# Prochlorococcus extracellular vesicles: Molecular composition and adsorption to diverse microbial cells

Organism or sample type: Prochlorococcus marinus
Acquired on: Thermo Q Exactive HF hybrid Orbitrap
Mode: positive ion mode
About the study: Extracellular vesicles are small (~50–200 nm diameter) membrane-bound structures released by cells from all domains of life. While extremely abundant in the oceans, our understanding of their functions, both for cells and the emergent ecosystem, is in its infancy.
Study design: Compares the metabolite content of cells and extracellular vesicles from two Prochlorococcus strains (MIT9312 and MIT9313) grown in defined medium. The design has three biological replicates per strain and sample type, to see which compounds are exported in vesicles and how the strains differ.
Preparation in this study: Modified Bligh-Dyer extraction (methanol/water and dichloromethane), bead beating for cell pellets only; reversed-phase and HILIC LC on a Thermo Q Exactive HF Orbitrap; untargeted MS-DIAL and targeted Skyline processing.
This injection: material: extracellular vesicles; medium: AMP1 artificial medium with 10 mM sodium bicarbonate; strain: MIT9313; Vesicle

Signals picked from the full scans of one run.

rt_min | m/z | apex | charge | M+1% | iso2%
16.32 | 176.071 | 3.7e4 | - | - | -
16.34 | 119.082 | 5.2e5 | - | - | -
16.34 | 752.753 | 1.6e5 | - | - | -
16.34 | 216.085 | 4.9e4 | - | - | -
16.34 | 180.159 | 4.5e4 | - | - | -
16.34 | 133.076 | 3.6e4 | - | - | -
16.35 | 164.093 | 7.0e4 | - | - | -
16.35 | 670.764 | 6.0e4 | - | - | -
16.35 | 99.069 | 4.0e4 | - | - | -
16.35 | 177.077 | 3.8e4 | - | - | -
16.37 | 320.965 | 3.9e4 | - | - | -
16.40 | 189.113 | 4.6e4 | - | - | -
16.40 | 129.070 | 3.6e4 | - | - | -
16.41 | 172.072 | 3.8e4 | - | - | -
16.41 | 190.050 | 3.7e4 | - | - | -
16.43 | 84.081 | 3.9e4 | - | - | -
16.45 | 86.084 | 4.3e4 | - | - | -
16.46 | 656.776 | 7.4e4 | - | - | -
16.48 | 556.811 | 3.3e5 | - | - | -
16.48 | 422.927 | 2.1e5 | - | - | -
16.48 | 676.768 | 1.0e5 | - | - | -
16.48 | 754.754 | 9.2e4 | - | - | -
16.48 | 768.733 | 8.7e4 | - | - | -
16.48 | 776.728 | 7.4e4 | - | - | -
16.48 | 655.780 | 5.9e4 | - | - | -
16.48 | 874.702 | 4.8e4 | - | - | -
16.48 | 169.108 | 4.5e4 | - | - | -
16.48 | 894.681 | 3.9e4 | - | - | -
16.49 | 165.071 | 4.2e5 | - | - | -
16.51 | 187.126 | 3.8e4 | - | - | -
16.52 | 888.683 | 4.0e4 | - | - | -
16.54 | 195.088 | 3.6e4 | - | - | -
16.56 | 395.893 | 1.3e5 | - | - | -
16.56 | 790.707 | 7.2e4 | - | - | -
16.56 | 872.705 | 6.5e4 | - | - | -
16.56 | 692.741 | 4.0e4 | - | - | -
16.57 | 558.810 | 1.1e5 | - | - | -
16.57 | 557.813 | 9.0e4 | - | - | -
16.57 | 695.804 | 7.8e4 | - | - | -
16.57 | 711.781 | 7.1e4 | - | - | -
16.57 | 775.730 | 5.9e4 | - | - | -
16.57 | 670.762 | 5.6e4 | - | - | -
16.57 | 324.963 | 5.2e4 | - | - | -
16.57 | 423.929 | 3.6e4 | - | - | -
16.59 | 88.087 | 4.3e4 | - | - | -
16.59 | 317.965 | 3.6e4 | - | - | -
16.60 | 499.862 | 2.9e5 | - | - | -
16.62 | 121.076 | 8.5e4 | - | - | -
16.62 | 495.856 | 4.1e4 | - | - | -
16.63 | 494.859 | 4.2e4 | - | - | -
16.63 | 117.103 | 3.8e4 | - | - | -
16.63 | 159.113 | 3.6e4 | - | - | -
16.65 | 162.981 | 3.9e4 | - | - | -
16.65 | 272.295 | 3.6e4 | - | - | -
16.67 | 796.712 | 6.3e4 | - | - | -
16.67 | 115.060 | 5.1e4 | - | - | -
16.67 | 187.098 | 4.2e4 | - | - | -
16.67 | 177.077 | 3.5e4 | - | - | -
16.68 | 94.547 | 1.1e5 | - | - | -
16.70 | 113.060 | 5.1e4 | - | - | -
16.71 | 101.116 | 3.6e4 | - | - | -
16.74 | 127.098 | 5.1e5 | 1 | 7 | -
16.76 | 774.731 | 1.3e5 | - | - | -
16.76 | 599.825 | 8.3e4 | - | - | -
16.76 | 733.752 | 4.6e4 | - | - | -
16.76 | 678.761 | 4.3e4 | - | - | -
16.76 | 142.123 | 4.0e4 | - | - | -
16.78 | 719.771 | 4.2e4 | - | - | -
16.79 | 147.088 | 1.2e5 | - | - | -
16.79 | 572.789 | 9.6e4 | - | - | -
16.79 | 500.863 | 8.3e4 | - | - | -
16.79 | 341.964 | 6.4e4 | - | - | -
16.79 | 251.991 | 4.5e4 | - | - | -
16.79 | 284.988 | 3.7e4 | - | - | -
16.81 | 597.827 | 1.6e5 | 1 | 46 | -
16.81 | 501.860 | 8.6e4 | - | - | -
16.81 | 578.794 | 7.4e4 | - | - | -
16.81 | 613.804 | 6.2e4 | - | - | -
16.81 | 798.707 | 4.9e4 | - | - | -
16.81 | 176.071 | 4.1e4 | - | - | -
16.82 | 438.905 | 4.4e4 | - | - | -
16.82 | 305.988 | 3.7e4 | - | - | -
16.84 | 225.196 | 3.9e4 | - | - | -
16.85 | 342.961 | 7.5e4 | - | - | -
16.85 | 717.774 | 5.8e4 | - | - | -
16.87 | 542.875 | 6.0e4 | - | - | -
16.88 | 340.963 | 2.3e5 | - | - | -
16.88 | 540.876 | 1.2e5 | - | - | -
16.88 | 323.967 | 5.5e4 | - | - | -
16.88 | 437.909 | 5.3e4 | - | - | -
16.88 | 415.211 | 4.9e4 | - | - | -
16.88 | 99.069 | 3.6e4 | - | - | -
16.90 | 115.060 | 5.5e4 | - | - | -
16.92 | 115.059 | 7.0e4 | - | - | -
16.92 | 812.685 | 4.1e4 | - | - | -
16.93 | 107.061 | 4.3e4 | - | - | -
16.93 | 144.081 | 4.0e4 | - | - | -
16.95 | 113.046 | 4.7e4 | - | - | -
16.95 | 139.050 | 3.8e4 | - | - | -
16.96 | 541.877 | 4.8e4 | - | - | -
16.96 | 158.096 | 4.4e4 | - | - | -
16.98 | 112.062 | 7.9e4 | - | - | -
16.98 | 313.143 | 4.5e4 | - | - | -
16.98 | 124.076 | 3.8e4 | - | - | -
17.00 | 199.180 | 7.6e4 | - | - | -
17.01 | 156.138 | 7.7e4 | - | - | -
17.01 | 216.086 | 6.0e4 | - | - | -
17.01 | 172.153 | 4.3e4 | - | - | -
17.01 | 101.116 | 3.6e4 | - | - | -
17.03 | 208.133 | 4.1e4 | - | - | -
17.03 | 158.027 | 3.9e4 | - | - | -
17.03 | 132.077 | 3.9e4 | - | - | -
17.04 | 207.073 | 4.6e4 | - | - | -
17.04 | 245.186 | 4.3e4 | - | - | -
17.06 | 100.025 | 5.2e4 | - | - | -
17.06 | 142.123 | 3.8e4 | - | - | -
17.07 | 140.067 | 9.2e4 | - | - | -
17.09 | 187.098 | 4.9e4 | - | - | -
17.09 | 521.845 | 4.6e4 | - | - | -
17.09 | 505.901 | 4.5e4 | - | - | -
17.09 | 272.295 | 4.1e4 | - | - | -
17.09 | 178.109 | 4.0e4 | - | - | -
17.09 | 163.123 | 4.0e4 | - | - | -
17.09 | 635.785 | 3.8e4 | - | - | -
17.11 | 165.051 | 1.6e5 | - | - | -
17.11 | 318.112 | 9.4e4 | - | - | -
17.11 | 391.094 | 4.0e4 | - | - | -
17.11 | 621.807 | 3.8e4 | - | - | -
17.11 | 506.898 | 3.7e4 | - | - | -
17.12 | 344.935 | 8.8e4 | - | - | -
17.12 | 578.835 | 4.5e4 | - | - | -
17.12 | 245.201 | 4.5e4 | - | - | -
17.14 | 562.858 | 6.0e4 | - | - | -
17.14 | 163.526 | 3.9e4 | - | - | -
17.15 | 169.046 | 8.1e4 | - | - | -
17.15 | 154.072 | 3.6e4 | - | - | -
17.17 | 124.038 | 8.1e4 | - | - | -
17.17 | 113.046 | 3.7e4 | - | - | -
17.18 | 246.038 | 4.0e4 | - | - | -
17.20 | 143.048 | 2.8e5 | - | - | -
17.20 | 152.036 | 1.3e5 | - | - | -
17.20 | 183.078 | 9.5e4 | - | - | -
17.20 | 280.984 | 5.3e4 | - | - | -
17.20 | 278.972 | 5.2e4 | - | - | -
17.20 | 98.097 | 3.8e4 | - | - | -
17.22 | 167.068 | 2.9e5 | - | - | -
17.22 | 200.042 | 2.3e5 | - | - | -
17.22 | 194.059 | 1.5e5 | - | - | -
17.22 | 184.075 | 1.2e5 | - | - | -
17.22 | 193.057 | 1.0e5 | - | - | -
17.22 | 189.062 | 8.0e4 | - | - | -
17.22 | 419.937 | 8.0e4 | - | - | -
17.22 | 588.870 | 3.7e4 | - | - | -
17.23 | 166.071 | 2.8e5 | - | - | -
17.23 | 95.044 | 1.7e5 | - | - | -
17.23 | 199.006 | 1.4e5 | - | - | -
17.23 | 83.015 | 4.3e4 | - | - | -
17.23 | 153.113 | 3.9e4 | - | - | -
17.26 | 209.052 | 5.4e4 | - | - | -
17.26 | 193.002 | 4.9e4 | - | - | -
17.28 | 165.064 | 1.8e5 | - | - | -
17.28 | 241.155 | 3.7e4 | - | - | -
17.30 | 84.012 | 4.9e4 | - | - | -
17.30 | 521.845 | 4.1e4 | - | - | -
17.30 | 115.061 | 4.0e4 | - | - | -
17.31 | 304.175 | 9.5e4 | - | - | -
17.31 | 142.119 | 6.2e4 | - | - | -
17.31 | 152.039 | 5.7e4 | - | - | -
17.31 | 207.018 | 5.0e4 | - | - | -
17.31 | 344.001 | 4.2e4 | - | - | -
17.31 | 470.922 | 3.8e4 | - | - | -
17.33 | 167.013 | 2.3e5 | - | - | -
17.33 | 241.019 | 9.7e4 | - | - | -
17.33 | 150.051 | 7.9e4 | - | - | -
17.33 | 528.354 | 6.6e4 | - | - | -
17.33 | 403.959 | 6.4e4 | - | - | -
17.33 | 167.061 | 5.8e4 | - | - | -
17.33 | 233.980 | 4.5e4 | - | - | -
17.33 | 359.139 | 3.7e4 | - | - | -
17.34 | 138.027 | 1.0e5 | - | - | -
17.34 | 183.073 | 8.0e4 | - | - | -
17.34 | 188.093 | 5.5e4 | - | - | -
17.34 | 363.946 | 4.6e4 | - | - | -
17.34 | 343.005 | 4.1e4 | - | - | -
17.34 | 223.977 | 3.6e4 | - | - | -
17.36 | 153.033 | 1.7e5 | - | - | -
17.36 | 313.143 | 3.9e4 | - | - | -
17.38 | 245.201 | 3.8e4 | - | - | -
17.39 | 269.010 | 1.7e5 | - | - | -
17.39 | 342.004 | 1.0e5 | - | - | -
17.39 | 210.072 | 5.0e4 | - | - | -
17.39 | 364.943 | 4.4e4 | - | - | -
17.39 | 385.994 | 4.3e4 | - | - | -
17.39 | 89.035 | 3.6e4 | - | - | -
17.41 | 179.054 | 4.7e5 | - | - | -
17.41 | 348.977 | 3.4e5 | - | - | -
17.41 | 469.925 | 4.6e4 | - | - | -
17.41 | 124.076 | 3.6e4 | - | - | -
17.42 | 483.926 | 4.6e4 | - | - | -
17.45 | 124.044 | 3.9e5 | - | - | -
17.45 | 183.028 | 2.9e5 | - | - | -
17.45 | 206.077 | 9.7e4 | - | - | -
17.47 | 304.987 | 1.3e5 | - | - | -
17.47 | 195.974 | 6.4e4 | - | - | -
17.47 | 93.022 | 4.6e4 | - | - | -
17.47 | 202.040 | 3.8e4 | - | - | -
17.47 | 222.012 | 3.7e4 | - | - | -
17.49 | 187.126 | 3.6e4 | - | - | -
17.50 | 231.983 | 1.6e5 | - | - | -
17.50 | 223.987 | 3.8e4 | - | - | -
17.50 | 242.000 | 3.6e4 | - | - | -
17.52 | 221.023 | 1.8e5 | - | - | -
17.52 | 165.064 | 1.7e5 | - | - | -
17.52 | 195.032 | 7.9e4 | - | - | -
17.52 | 446.915 | 3.7e4 | - | - | -
17.54 | 257.932 | 2.0e5 | - | - | -
17.54 | 212.986 | 1.0e5 | - | - | -
17.54 | 142.054 | 7.7e4 | - | - | -
17.54 | 140.015 | 4.9e4 | - | - | -
17.54 | 164.930 | 4.3e4 | - | - | -
17.54 | 382.926 | 3.9e4 | - | - | -
17.54 | 324.936 | 3.7e4 | - | - | -
17.55 | 181.170 | 2.5e5 | - | - | -
17.55 | 232.984 | 4.5e4 | - | - | -
17.55 | 418.903 | 4.1e4 | - | - | -
17.55 | 437.997 | 3.9e4 | - | - | -
17.57 | 336.326 | 4.1e5 | - | - | -
17.57 | 338.342 | 3.6e5 | 1 | 21 | -
17.57 | 276.196 | 3.2e5 | - | - | -
17.57 | 438.379 | 2.8e5 | - | - | -
17.57 | 452.395 | 2.8e5 | - | - | -
17.57 | 272.295 | 2.6e5 | - | - | -
17.57 | 394.353 | 2.4e5 | - | - | -
17.57 | 391.285 | 2.0e5 | - | - | -
17.57 | 415.212 | 2.0e5 | - | - | -
17.57 | 432.238 | 2.0e5 | - | - | -
17.57 | 228.196 | 1.9e5 | - | - | -
17.57 | 245.201 | 1.4e5 | - | - | -
17.57 | 259.255 | 1.0e5 | - | - | -
17.57 | 225.196 | 8.6e4 | - | - | -
17.57 | 129.070 | 6.2e4 | - | - | -
17.57 | 236.995 | 3.8e4 | - | - | -
17.57 | 221.128 | 3.7e4 | - | - | -
17.57 | 236.128 | 3.6e4 | - | - | -
17.60 | 266.223 | 2.4e5 | - | - | -
17.60 | 179.093 | 1.9e5 | - | - | -
17.60 | 226.180 | 1.7e5 | - | - | -
17.60 | 242.223 | 1.5e5 | - | - | -
17.60 | 177.114 | 1.2e5 | - | - | -
17.60 | 400.244 | 1.1e5 | - | - | -
17.60 | 229.191 | 1.0e5 | - | - | -
17.60 | 178.098 | 1.0e5 | - | - | -
17.60 | 173.082 | 8.0e4 | - | - | -
17.60 | 211.181 | 7.5e4 | - | - | -
17.60 | 191.093 | 7.3e4 | - | - | -
17.60 | 244.191 | 7.1e4 | - | - | -
17.60 | 162.103 | 5.0e4 | - | - | -
17.61 | 100.051 | 5.2e5 | - | - | -
17.61 | 182.032 | 5.2e5 | - | - | -
17.61 | 114.067 | 5.1e5 | - | - | -
17.61 | 125.082 | 4.8e5 | - | - | -
17.61 | 113.108 | 4.6e5 | - | - | -
17.61 | 143.082 | 4.4e5 | - | - | -
17.61 | 158.092 | 4.4e5 | - | - | -
17.61 | 157.108 | 4.4e5 | - | - | -
17.61 | 150.103 | 4.3e5 | - | - | -
17.61 | 128.118 | 4.1e5 | - | - | -
17.61 | 146.092 | 4.0e5 | - | - | -
17.61 | 138.103 | 3.8e5 | - | - | -
17.61 | 170.092 | 3.7e5 | - | - | -
17.61 | 99.067 | 3.7e5 | - | - | -
17.61 | 156.077 | 3.6e5 | - | - | -
17.61 | 155.093 | 3.6e5 | - | - | -
17.61 | 152.118 | 3.5e5 | - | - | -
17.61 | 184.108 | 3.4e5 | - | - | -
17.61 | 151.098 | 3.4e5 | - | - | -
17.61 | 172.108 | 3.3e5 | - | - | -
17.61 | 141.066 | 3.2e5 | - | - | -
17.61 | 139.098 | 3.2e5 | - | - | -
17.61 | 99.092 | 3.1e5 | - | - | -
17.61 | 166.097 | 3.0e5 | - | - | -
17.61 | 84.056 | 2.9e5 | - | - | -
17.61 | 101.108 | 2.9e5 | - | - | -
17.61 | 88.051 | 2.8e5 | - | - | -
17.61 | 181.108 | 2.7e5 | - | - | -
17.61 | 144.077 | 2.7e5 | - | - | -
17.61 | 129.066 | 2.6e5 | - | - | -
17.61 | 167.093 | 2.6e5 | - | - | -
17.61 | 127.062 | 2.5e5 | - | - | -
17.61 | 86.061 | 2.5e5 | - | - | -
17.61 | 193.109 | 2.2e5 | - | - | -
17.61 | 184.030 | 2.1e5 | - | - | -
17.61 | 89.035 | 2.0e5 | - | - | -
17.61 | 127.050 | 2.0e5 | - | - | -
17.61 | 165.113 | 2.0e5 | - | - | -
17.61 | 197.103 | 1.9e5 | - | - | -
17.61 | 85.040 | 1.9e5 | - | - | -
17.61 | 157.097 | 1.9e5 | - | - | -
17.61 | 155.082 | 1.9e5 | - | - | -
17.61 | 108.056 | 1.9e5 | - | - | -
17.61 | 182.092 | 1.8e5 | - | - | -
17.61 | 139.087 | 1.8e5 | - | - | -
17.61 | 198.009 | 1.8e5 | - | - | -
17.61 | 141.077 | 1.8e5 | - | - | -
17.61 | 131.118 | 1.8e5 | - | - | -
17.61 | 115.051 | 1.7e5 | - | - | -
17.61 | 148.087 | 1.6e5 | - | - | -
17.61 | 105.066 | 1.6e5 | - | - | -
17.61 | 169.097 | 1.4e5 | - | - | -
17.61 | 132.077 | 1.4e5 | - | - | -
17.61 | 171.088 | 1.4e5 | - | - | -
17.61 | 168.077 | 1.3e5 | - | - | -
17.61 | 155.118 | 1.2e5 | - | - | -
17.61 | 194.104 | 1.2e5 | - | - | -
17.61 | 180.113 | 9.9e4 | - | - | -
17.61 | 118.062 | 9.8e4 | - | - | -
17.61 | 153.102 | 9.0e4 | - | - | -
17.61 | 143.119 | 9.0e4 | - | - | -
17.61 | 147.113 | 8.3e4 | - | - | -
17.61 | 169.072 | 7.3e4 | - | - | -
17.61 | 195.088 | 7.1e4 | - | - | -
17.61 | 178.109 | 6.7e4 | - | - | -
17.61 | 205.108 | 5.9e4 | - | - | -
17.61 | 153.066 | 5.7e4 | - | - | -
17.61 | 262.907 | 5.5e4 | - | - | -
17.61 | 282.973 | 4.6e4 | - | - | -
17.64 | 239.985 | 5.0e4 | - | - | -
17.66 | 276.975 | 3.2e5 | - | - | -
17.66 | 306.984 | 4.3e4 | - | - | -
17.71 | 120.102 | 9.3e4 | - | - | -
17.71 | 123.007 | 4.4e4 | - | - | -
17.71 | 484.901 | 4.0e4 | - | - | -
17.73 | 223.954 | 1.4e5 | - | - | -
17.73 | 314.002 | 9.6e4 | - | - | -
17.73 | 437.997 | 4.4e4 | - | - | -
17.73 | 241.155 | 4.1e4 | - | - | -
17.74 | 429.983 | 5.2e4 | - | - | -
17.76 | 142.119 | 5.5e4 | - | - | -
17.77 | 201.039 | 2.4e5 | - | - | -
17.77 | 140.021 | 2.3e5 | - | - | -
17.77 | 314.997 | 1.1e5 | - | - | -
17.77 | 320.964 | 8.7e4 | - | - | -
17.77 | 165.030 | 4.6e4 | - | - | -
17.77 | 223.977 | 4.1e4 | - | - | -
17.77 | 516.917 | 4.1e4 | - | - | -
17.77 | 446.915 | 4.1e4 | - | - | -
17.79 | 225.021 | 3.1e5 | - | - | -
17.79 | 259.963 | 2.5e5 | - | - | -
17.79 | 239.021 | 2.1e5 | - | - | -
17.79 | 155.982 | 8.5e4 | - | - | -
17.79 | 343.005 | 4.3e4 | - | - | -
17.79 | 324.936 | 4.0e4 | - | - | -
17.81 | 82.014 | 3.0e5 | - | - | -
17.81 | 237.987 | 1.1e5 | - | - | -
17.81 | 253.965 | 6.3e4 | - | - | -
17.81 | 238.988 | 5.5e4 | - | - | -
17.81 | 166.082 | 5.4e4 | - | - | -
17.81 | 142.123 | 3.9e4 | - | - | -
17.81 | 103.131 | 3.7e4 | - | - | -
17.82 | 227.018 | 1.1e5 | - | - | -
17.82 | 350.974 | 1.0e5 | - | - | -
17.82 | 125.045 | 8.2e4 | - | - | -
17.82 | 223.021 | 6.4e4 | - | - | -
17.82 | 452.394 | 4.4e4 | - | - | -
17.82 | 161.999 | 4.1e4 | - | - | -
17.82 | 202.040 | 3.9e4 | - | - | -
17.84 | 470.922 | 3.9e4 | - | - | -
17.85 | 97.992 | 4.4e5 | - | - | -
17.85 | 143.011 | 1.2e5 | - | - | -
17.85 | 240.022 | 8.9e4 | - | - | -
17.85 | 126.041 | 6.7e4 | - | - | -
17.85 | 186.222 | 3.8e4 | - | - | -
17.87 | 223.033 | 7.6e4 | - | - | -
17.87 | 223.987 | 4.8e4 | - | - | -
17.87 | 222.920 | 3.8e4 | - | - | -
17.87 | 587.453 | 3.6e4 | - | - | -
17.89 | 139.050 | 3.7e4 | - | - | -
17.90 | 237.001 | 6.6e4 | - | - | -
17.93 | 258.964 | 3.8e4 | - | - | -
17.95 | 328.978 | 6.6e4 | - | - | -
17.95 | 124.004 | 4.0e4 | - | - | -
18.00 | 128.954 | 1.4e5 | - | - | -
18.01 | 313.000 | 3.4e5 | - | - | -
18.01 | 240.998 | 8.3e4 | - | - | -
18.01 | 432.947 | 6.7e4 | - | - | -
18.01 | 179.010 | 4.5e4 | - | - | -
18.03 | 184.037 | 9.4e4 | - | - | -
18.03 | 161.999 | 3.6e4 | - | - | -
18.04 | 140.004 | 4.5e4 | - | - | -
18.04 | 222.057 | 3.8e4 | - | - | -
18.06 | 261.998 | 1.8e5 | - | - | -
18.06 | 357.981 | 7.6e4 | - | - | -
18.06 | 281.946 | 6.9e4 | - | - | -
18.06 | 143.067 | 3.7e4 | - | - | -
18.08 | 262.995 | 1.8e5 | - | - | -
18.08 | 454.929 | 5.0e4 | - | - | -
18.08 | 120.973 | 4.9e4 | - | - | -
18.08 | 587.452 | 4.1e4 | - | - | -
18.08 | 313.143 | 4.0e4 | - | - | -
18.08 | 222.921 | 3.9e4 | - | - | -
